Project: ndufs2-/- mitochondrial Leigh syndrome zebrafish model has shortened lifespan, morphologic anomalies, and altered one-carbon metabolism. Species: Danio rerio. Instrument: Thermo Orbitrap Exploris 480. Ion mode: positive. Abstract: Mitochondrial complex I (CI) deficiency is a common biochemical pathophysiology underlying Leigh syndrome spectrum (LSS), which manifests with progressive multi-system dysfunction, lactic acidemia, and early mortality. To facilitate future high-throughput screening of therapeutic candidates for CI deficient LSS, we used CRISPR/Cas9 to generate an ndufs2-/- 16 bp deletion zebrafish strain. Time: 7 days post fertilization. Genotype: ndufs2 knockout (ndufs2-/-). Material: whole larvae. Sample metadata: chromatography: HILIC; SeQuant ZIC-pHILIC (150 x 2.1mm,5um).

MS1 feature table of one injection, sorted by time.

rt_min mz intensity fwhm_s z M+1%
12.60 300.202 9.7e4 288 - -
12.63 147.110 8.9e5 10 1 10
12.63 293.219 3.7e5 13 - -
12.63 147.108 3.1e5 10 - -
12.63 130.084 2.2e5 14 - -
12.63 101.108 1.9e5 17 - -
12.63 112.076 1.7e5 17 - -
12.63 1154.394 1.4e5 16 - -
12.63 512.147 1.1e5 11 - -
12.63 246.165 1.0e5 14 - -
12.63 85.065 1.0e5 13 - -
12.63 694.423 7.8e4 75 2 107
12.63 425.980 7.6e4 14 - -
12.65 185.069 6.6e5 10 - -
12.65 413.165 2.9e5 20 - -
12.65 291.114 2.8e5 17 - -
12.65 315.189 2.3e5 14 - -
12.65 962.163 2.0e5 14 - -
12.65 485.265 2.0e5 13 - -
12.65 962.414 1.8e5 11 - -
12.65 194.085 1.7e5 17 - -
12.65 231.093 1.7e5 16 - -
12.65 1154.294 1.6e5 33 - -
12.65 888.073 1.2e5 16 - -
12.65 317.177 1.1e5 14 - -
12.65 650.899 1.1e5 44 - -
12.65 772.276 1.0e5 90 - -
12.65 213.095 1.0e5 14 - -
12.68 191.077 1.7e6 10 1 6
12.68 169.095 1.4e6 17 1 8
12.68 174.124 7.1e5 16 - -
12.68 207.051 5.8e5 17 - -
12.68 102.092 3.1e5 128 - -
12.68 249.103 2.7e5 17 - -
12.68 628.384 1.9e5 207 - -
12.68 1049.724 1.8e5 14 - -
12.68 653.353 1.6e5 14 - -
12.68 888.305 1.6e5 14 - -
12.68 1049.815 1.3e5 11 - -
12.68 543.227 1.2e5 14 - -
